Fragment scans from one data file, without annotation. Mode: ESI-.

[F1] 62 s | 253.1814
{"productMz": [157.1210, 61.9867, 59.0110, 96.9630, 126.9018, 68.9918, 75.0035, 96.0245, 112.9790, 118.0300, 135.0414, 144.0446, 154.0062, 191.0316], "relInt": [1000, 913, 428, 428, 319, 214, 214, 105, 105, 105, 105, 105, 105, 105]}

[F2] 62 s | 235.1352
{"productMz": [79.9525, 80.9618, 59.0099], "relInt": [1000, 99, 25]}

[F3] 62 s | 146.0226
{"productMz": [41.9963, 61.9842, 118.0278], "relInt": [1000, 59, 35]}

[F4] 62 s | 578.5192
{"productMz": [548.4946, 354.3379, 326.3030, 309.3117, 205.1553, 251.2000, 352.3204, 380.3447, 233.1876, 327.2921, 560.5103, 210.1835, 223.1618, 238.2149], "relInt": [1000, 523, 244, 159, 142, 123, 123, 123, 98, 98, 98, 73, 73, 73]}

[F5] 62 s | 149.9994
{"productMz": [150.0018, 65.0129, 41.9955, 121.9999, 40.0191, 57.9755, 135.0414], "relInt": [1000, 217, 174, 87, 43, 37, 37]}

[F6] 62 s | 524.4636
{"productMz": [524.4675, 476.4444, 324.2852, 253.2533, 212.2009, 506.4456, 207.1727, 242.2039, 298.2726, 340.2733, 281.2368, 282.2801, 299.2475, 342.2976], "relInt": [1000, 171, 111, 52, 43, 42, 38, 32, 32, 26, 19, 19, 19, 19]}

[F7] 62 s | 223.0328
{"productMz": [80.0128, 136.0001, 52.0159, 59.0121, 74.9902, 149.0069, 96.9561, 108.0049, 59.0088, 79.9526, 138.9959, 162.0212], "relInt": [1000, 248, 121, 60, 49, 49, 36, 36, 24, 24, 24, 24]}

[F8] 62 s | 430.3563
{"productMz": [59.0119, 61.9843, 283.2534, 386.3139], "relInt": [1000, 40, 27, 27]}

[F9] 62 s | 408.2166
{"productMz": [408.2148, 79.9551, 124.0025, 61.9867, 260.0976, 59.0110, 80.9619, 102.0542, 106.9765, 323.1820, 352.1641, 388.2592, 390.2855], "relInt": [1000, 39, 25, 11, 11, 8, 8, 8, 8, 8, 8, 8, 8]}

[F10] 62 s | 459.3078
{"productMz": [59.0120, 351.2689, 385.2649, 369.2721, 425.2981, 367.2609, 389.2766, 459.3010, 381.2712, 407.2849, 441.3016, 323.2673, 349.2497, 353.2834], "relInt": [1000, 770, 759, 684, 682, 651, 338, 338, 271, 271, 271, 202, 202, 202]}

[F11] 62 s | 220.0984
{"productMz": [61.9897, 79.9587, 80.9617, 220.1018, 142.0431, 61.9842, 135.0009, 75.0252, 85.0014, 97.0390, 107.0375, 136.0086, 164.0371, 193.0661], "relInt": [1000, 745, 745, 745, 500, 245, 245, 214, 214, 214, 214, 214, 214, 214]}

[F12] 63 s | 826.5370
{"productMz": [59.0130], "relInt": [1000]}

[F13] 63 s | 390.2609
{"productMz": [390.2632, 163.0336, 59.0099, 305.2133, 388.2480, 61.9889, 79.9551, 81.9521, 194.0314, 232.1869, 324.2952], "relInt": [1000, 11, 8, 8, 8, 5, 5, 5, 5, 5, 5]}

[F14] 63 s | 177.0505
{"productMz": [162.0212, 131.0604, 57.9734, 161.0155], "relInt": [1000, 96, 48, 45]}

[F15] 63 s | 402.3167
{"productMz": [59.0118, 255.2272], "relInt": [1000, 22]}

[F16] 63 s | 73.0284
{"productMz": [44.9976], "relInt": [1000]}

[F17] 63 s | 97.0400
{"productMz": [79.9561, 40.0208, 78.9631], "relInt": [1000, 76, 30]}

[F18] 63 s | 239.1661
{"productMz": [223.0306, 74.9903, 59.0144, 61.9857, 91.0212, 143.1066, 149.0070, 195.1431, 206.9970, 74.9879, 96.9604, 116.9276, 68.9978, 195.0412], "relInt": [1000, 188, 94, 94, 94, 76, 76, 76, 76, 56, 56, 56, 38, 38]}

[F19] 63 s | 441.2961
{"productMz": [341.2878, 441.2983, 343.2631, 423.2921, 367.2606, 325.2426, 385.2701, 367.2498, 395.2868, 369.2718, 405.2739, 313.2183, 381.2791, 413.2922], "relInt": [1000, 959, 542, 324, 320, 254, 170, 155, 108, 88, 88, 71, 71, 71]}

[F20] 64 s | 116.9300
{"productMz": [99.9237, 60.0175, 73.0288], "relInt": [1000, 33, 33]}

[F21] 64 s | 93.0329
{"productMz": [93.0339, 65.0385, 64.0029], "relInt": [1000, 297, 31]}

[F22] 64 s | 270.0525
{"productMz": [154.0392, 102.9846, 120.0521, 58.9937, 100.0164, 172.1395, 59.0131, 127.0361, 236.0445, 83.0096, 122.0681, 161.9962, 171.0992, 182.0262], "relInt": [1000, 711, 322, 216, 161, 161, 108, 108, 108, 53, 53, 53, 53, 53]}

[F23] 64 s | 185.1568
{"productMz": [41.9985, 59.0144, 68.9978, 59.0123, 141.1247, 65.0142, 84.0472, 97.0710, 135.9463], "relInt": [1000, 1000, 1000, 490, 490, 428, 428, 428, 428]}

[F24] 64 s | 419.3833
{"productMz": [419.3850, 393.3736], "relInt": [1000, 6]}

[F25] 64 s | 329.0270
{"productMz": [265.0626, 194.0315, 247.0577, 329.0267, 152.0226, 249.0730, 80.9658, 176.0194, 301.2188, 59.0165, 79.9590, 160.0379, 148.0255, 163.0336], "relInt": [1000, 388, 211, 142, 57, 57, 46, 46, 46, 34, 34, 34, 23, 23]}

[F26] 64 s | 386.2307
{"productMz": [386.2326, 79.9551, 106.9750, 124.0009, 80.9619], "relInt": [1000, 21, 10, 9, 5]}

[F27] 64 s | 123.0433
{"productMz": [93.0324, 65.0385, 41.9989, 121.0247], "relInt": [1000, 119, 65, 59]}

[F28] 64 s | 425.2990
{"productMz": [425.3016, 327.2660, 407.2856, 351.2617, 369.2755, 353.2366, 325.2488, 383.2881, 171.1348, 355.2567, 379.2856, 59.0074, 61.9885, 303.2365], "relInt": [1000, 286, 172, 162, 128, 74, 60, 60, 44, 44, 44, 30, 30, 30]}

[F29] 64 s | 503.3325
{"productMz": [59.0110, 329.2432, 443.3086, 425.3015, 369.2834, 121.0611, 373.2708, 177.0894, 355.2564, 57.0329, 125.0562, 327.2580, 407.2882, 421.3900], "relInt": [1000, 624, 406, 298, 283, 259, 169, 64, 43, 32, 32, 32, 32, 32]}

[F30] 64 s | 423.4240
{"productMz": [423.4230, 367.3633, 235.1046], "relInt": [1000, 589, 15]}

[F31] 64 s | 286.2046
{"productMz": [59.0121, 61.9844, 59.0088, 163.0640, 201.0194, 43.0191, 85.0248, 148.9983, 196.0378, 229.1335, 270.1509], "relInt": [1000, 160, 127, 64, 64, 27, 27, 27, 27, 27, 27]}

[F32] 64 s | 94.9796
{"productMz": [76.9702, 59.9677, 75.9618, 79.9590], "relInt": [1000, 104, 40, 34]}

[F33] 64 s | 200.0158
{"productMz": [92.0250, 65.0118, 80.9632, 64.0033], "relInt": [1000, 278, 96, 21]}

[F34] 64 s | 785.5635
{"productMz": [753.5560, 770.5467, 721.5214, 393.3817, 783.0793, 182.0585], "relInt": [1000, 59, 43, 30, 30, 22]}

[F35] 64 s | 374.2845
{"productMz": [59.0144, 227.2050], "relInt": [1000, 44]}

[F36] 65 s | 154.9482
{"productMz": [59.0119, 76.9661], "relInt": [1000, 63]}

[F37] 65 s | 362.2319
{"productMz": [362.2322, 79.9539, 106.9765, 318.1473, 124.0041, 80.9606, 296.2504], "relInt": [1000, 20, 16, 12, 11, 8, 6]}

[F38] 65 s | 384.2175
{"productMz": [384.2171, 79.9539, 106.9794, 124.0041, 80.9606, 328.1624], "relInt": [1000, 35, 19, 15, 6, 5]}

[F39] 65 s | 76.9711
{"productMz": [59.9641, 76.9698], "relInt": [1000, 614]}

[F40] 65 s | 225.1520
{"productMz": [59.0140, 149.0079, 65.0115, 65.9949, 79.9611, 83.0451, 96.9544, 117.0196, 145.0747, 148.9977, 153.1258, 208.9668, 71.0152, 126.0209], "relInt": [1000, 206, 91, 61, 30, 30, 30, 30, 30, 30, 30, 30, 26, 26]}

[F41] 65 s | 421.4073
{"productMz": [80.9619, 419.3764], "relInt": [1000, 1000]}

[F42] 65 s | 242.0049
{"productMz": [188.0357, 181.0224, 158.9976, 186.0095, 134.9989, 214.0092, 186.0019, 189.9935, 79.9550, 153.0274, 61.9877, 65.9962, 134.0340, 209.0224], "relInt": [1000, 804, 271, 263, 186, 137, 113, 92, 63, 63, 58, 58, 58, 58]}

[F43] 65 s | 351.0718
{"productMz": [163.0320, 255.2316, 59.0149, 269.2487, 87.0076, 96.9573, 100.9346], "relInt": [1000, 821, 216, 204, 54, 40, 27]}

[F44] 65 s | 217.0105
{"productMz": [96.9588, 61.9886, 156.0329, 183.0182, 163.0305, 59.0140, 161.9984, 189.0131, 41.9998, 61.9853, 77.0426, 79.9562, 83.0121, 127.0284], "relInt": [1000, 559, 427, 270, 240, 193, 193, 193, 144, 144, 144, 144, 144, 144]}

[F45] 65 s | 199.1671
{"productMz": [79.9523, 59.0098, 61.9876, 69.0312, 57.0370, 139.1063, 163.0742], "relInt": [1000, 490, 490, 490, 428, 428, 428]}

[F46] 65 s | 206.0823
{"productMz": [80.9629, 80.9591, 59.0108, 61.9876, 122.0244, 148.0301, 162.0171, 41.9973, 74.0272, 91.0248, 126.0194, 143.0389], "relInt": [1000, 648, 227, 227, 111, 111, 111, 97, 97, 97, 97, 97]}

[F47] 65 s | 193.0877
{"productMz": [79.9575], "relInt": [1000]}

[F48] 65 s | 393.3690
{"productMz": [393.3711], "relInt": [1000]}

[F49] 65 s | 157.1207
{"productMz": [59.0109, 61.0151, 41.9955, 73.0324, 75.0071], "relInt": [1000, 91, 45, 45, 22]}

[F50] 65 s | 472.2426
{"productMz": [279.2296, 472.2433, 192.0014, 278.2130], "relInt": [1000, 42, 33, 26]}

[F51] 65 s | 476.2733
{"productMz": [283.2581, 192.0036, 152.9905, 419.2542, 393.3638], "relInt": [1000, 142, 90, 36, 22]}

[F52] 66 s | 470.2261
{"productMz": [277.2147, 470.2301, 192.0053], "relInt": [1000, 44, 38]}

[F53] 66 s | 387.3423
{"productMz": [385.3242, 141.1273, 243.1906, 387.3373, 59.0108, 171.1315, 273.2046, 369.3518, 185.1507, 227.1955, 235.1735, 257.2104, 269.2396, 171.1443], "relInt": [1000, 428, 396, 220, 151, 121, 121, 121, 90, 90, 90, 90, 90, 61]}

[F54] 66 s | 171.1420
{"productMz": [79.9590, 107.0506, 144.0430, 105.0280, 41.9984, 59.0155, 83.0507], "relInt": [1000, 875, 78, 58, 39, 39, 39]}

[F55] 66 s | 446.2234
{"productMz": [253.2097, 59.0140, 384.2097, 384.2922], "relInt": [1000, 26, 26, 26]}

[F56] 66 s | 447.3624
{"productMz": [59.0108, 351.3177, 365.3371, 254.2130, 387.3345], "relInt": [1000, 249, 101, 57, 31]}

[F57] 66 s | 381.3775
{"productMz": [381.3745, 264.2690, 269.2530, 369.3709, 59.0160, 283.2669, 57.9751, 61.9907, 297.2831, 57.9676, 365.7343, 262.0453], "relInt": [1000, 155, 25, 25, 18, 18, 12, 12, 12, 6, 6, 5]}

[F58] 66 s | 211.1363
{"productMz": [147.0534, 131.0598, 124.0020, 79.9560, 151.0115, 132.0317, 65.0126, 68.0126, 96.0076, 96.9626, 123.0165, 183.0072], "relInt": [1000, 935, 407, 78, 74, 49, 39, 39, 39, 29, 29, 29]}

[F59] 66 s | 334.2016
{"productMz": [334.2025, 106.9777, 79.9549, 80.9630, 124.0038, 270.2334, 268.2260], "relInt": [1000, 42, 40, 21, 19, 11, 5]}

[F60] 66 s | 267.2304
{"productMz": [61.9889, 96.9589, 59.0121, 163.0282, 96.9547, 162.0176, 211.0150, 65.0095, 135.0283, 148.9949, 171.1377, 239.1912, 44.9958, 79.0481], "relInt": [1000, 526, 363, 270, 182, 182, 182, 89, 89, 89, 89, 89, 78, 78]}

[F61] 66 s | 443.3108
{"productMz": [329.2434, 443.3089, 121.0642, 369.2755, 341.2421, 373.2711, 407.2942, 425.2960, 303.2362, 57.0329, 177.0895, 261.2234, 125.0594, 135.0806], "relInt": [1000, 829, 415, 395, 250, 248, 218, 171, 154, 149, 140, 84, 74, 74]}

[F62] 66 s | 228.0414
{"productMz": [174.0247, 106.9794, 80.9656, 79.9562, 148.0071, 124.0074, 82.0295, 201.0322, 87.0091, 148.0600, 61.9887], "relInt": [1000, 236, 226, 148, 104, 65, 58, 41, 30, 30, 24]}

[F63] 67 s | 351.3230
{"productMz": [351.3191, 255.2261, 163.0281, 269.2453, 61.9866, 96.9574, 59.0109, 80.9605, 93.0398, 96.9547, 148.9948, 311.1613], "relInt": [1000, 150, 136, 49, 25, 10, 8, 5, 5, 5, 5, 5]}

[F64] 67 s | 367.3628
{"productMz": [367.3521], "relInt": [1000]}

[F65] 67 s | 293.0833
{"productMz": [293.0818, 131.0598, 221.1499, 162.0204, 220.1412, 57.9731, 236.1037, 96.9557, 87.0035, 261.1086, 61.9886, 220.1329, 259.0925, 79.9485], "relInt": [1000, 316, 289, 155, 125, 120, 77, 71, 46, 37, 27, 18, 18, 9]}

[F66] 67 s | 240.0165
{"productMz": [65.9961, 87.0063, 80.0114, 135.9982, 52.0188, 142.9955, 112.9847], "relInt": [1000, 116, 114, 30, 29, 28, 20]}

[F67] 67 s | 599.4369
{"productMz": [277.1274, 339.3293, 259.1165, 130.0347, 398.3479, 128.0742, 146.0810, 409.3805], "relInt": [1000, 352, 229, 62, 50, 39, 31, 25]}

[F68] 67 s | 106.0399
{"productMz": [106.0363, 65.0104, 90.0075, 64.0030, 79.0278, 59.9956, 40.0039], "relInt": [1000, 693, 553, 549, 231, 93, 45]}

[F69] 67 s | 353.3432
{"productMz": [353.3394, 339.3217, 61.9878, 163.0283, 255.2220], "relInt": [1000, 107, 7, 7, 5]}

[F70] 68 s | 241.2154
{"productMz": [241.2136, 61.9867, 169.9816, 170.0017, 184.9893, 176.9887, 183.0062, 199.0035, 176.9831, 79.9564, 155.9852, 65.9940, 66.9996, 183.9983], "relInt": [1000, 461, 374, 373, 347, 343, 162, 149, 121, 107, 69, 65, 49, 49]}

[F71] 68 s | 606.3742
{"productMz": [61.9891], "relInt": [1000]}

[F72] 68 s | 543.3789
{"productMz": [277.1227, 283.2568, 146.0808, 278.1279, 279.1139, 217.1157, 130.0329, 59.0121, 259.1029, 281.2439, 128.0693, 211.0110, 353.3156, 132.0243], "relInt": [1000, 420, 306, 261, 225, 204, 176, 151, 144, 116, 66, 57, 57, 46]}

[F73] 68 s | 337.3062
{"productMz": [337.3062, 241.2114, 61.9867, 309.2686, 59.0099, 87.0065], "relInt": [1000, 203, 137, 12, 7, 7]}

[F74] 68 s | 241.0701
{"productMz": [223.0235, 149.0046, 74.9887, 150.9841, 134.9529, 206.9942, 225.0247, 208.9710, 59.0097, 59.0130, 143.1060, 225.0016, 72.9891, 85.0245], "relInt": [1000, 785, 416, 322, 245, 157, 157, 126, 94, 94, 94, 94, 63, 63]}

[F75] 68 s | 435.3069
{"productMz": [339.3256, 255.2300], "relInt": [1000, 21]}

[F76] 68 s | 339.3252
{"productMz": [339.3242], "relInt": [1000]}

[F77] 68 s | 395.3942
{"productMz": [41.0014, 281.2486, 282.2494, 351.3535, 321.2151, 258.2950, 311.2951], "relInt": [1000, 300, 226, 54, 41, 27, 27]}

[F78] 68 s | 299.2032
{"productMz": [299.2051, 282.9961], "relInt": [1000, 9]}

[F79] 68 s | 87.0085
{"productMz": [41.0023, 59.0099], "relInt": [1000, 38]}

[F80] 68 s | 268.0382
{"productMz": [65.0131, 133.0420, 203.0237, 202.0194, 87.0093, 241.0284, 160.0523, 79.9565, 95.0250, 172.1397, 61.9858, 171.1434, 223.9789, 171.1324], "relInt": [1000, 801, 313, 240, 185, 185, 149, 111, 111, 111, 74, 74, 74, 36]}

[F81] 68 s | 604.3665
{"productMz": [61.9890], "relInt": [1000]}

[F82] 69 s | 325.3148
{"productMz": [183.0100, 309.2785, 184.0173], "relInt": [1000, 189, 78]}

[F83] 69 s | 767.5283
{"productMz": [767.5258, 145.0411, 417.2888, 740.5471, 735.4474, 305.2246, 279.2278, 461.2807, 277.2129, 99.0545, 374.2434], "relInt": [1000, 185, 118, 71, 40, 30, 29, 24, 9, 7, 6]}

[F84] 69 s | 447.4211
{"productMz": [59.0127, 351.3336, 254.2191, 365.3400, 61.9874, 387.3515, 253.2269], "relInt": [1000, 258, 93, 53, 36, 29, 22]}

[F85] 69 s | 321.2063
{"productMz": [321.2051, 79.9538, 80.9631, 255.0493, 65.0106, 311.2902, 164.0797, 228.0390, 124.0057, 148.0818], "relInt": [1000, 140, 133, 96, 14, 9, 7, 7, 6, 6]}

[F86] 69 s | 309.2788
{"productMz": [309.2785], "relInt": [1000]}

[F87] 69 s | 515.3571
{"productMz": [277.1157, 255.2285, 146.0791, 130.0313, 259.1096, 217.1156, 314.2478, 128.0677, 325.2813, 147.0541, 211.0110, 254.2455, 199.1084, 211.0864], "relInt": [1000, 569, 303, 227, 173, 173, 89, 78, 63, 58, 48, 38, 20, 20]}

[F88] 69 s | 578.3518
{"productMz": [61.9890], "relInt": [1000]}

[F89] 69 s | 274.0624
{"productMz": [203.0216, 176.0120, 170.0438, 151.0174, 169.0372, 241.0828, 202.0193, 274.0646, 247.0512, 171.0497, 87.0039], "relInt": [1000, 597, 336, 173, 127, 85, 55, 40, 32, 28, 21]}

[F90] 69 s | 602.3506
{"productMz": [61.9854, 277.1194], "relInt": [1000, 22]}

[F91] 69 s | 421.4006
{"productMz": [41.0022, 325.3081, 94.0275, 339.3230, 281.2406, 421.4001, 94.9795, 311.2966, 341.1786, 377.3330, 241.2106, 339.3514, 87.0089, 263.1147], "relInt": [1000, 935, 518, 481, 214, 214, 86, 86, 86, 86, 42, 42, 37, 37]}
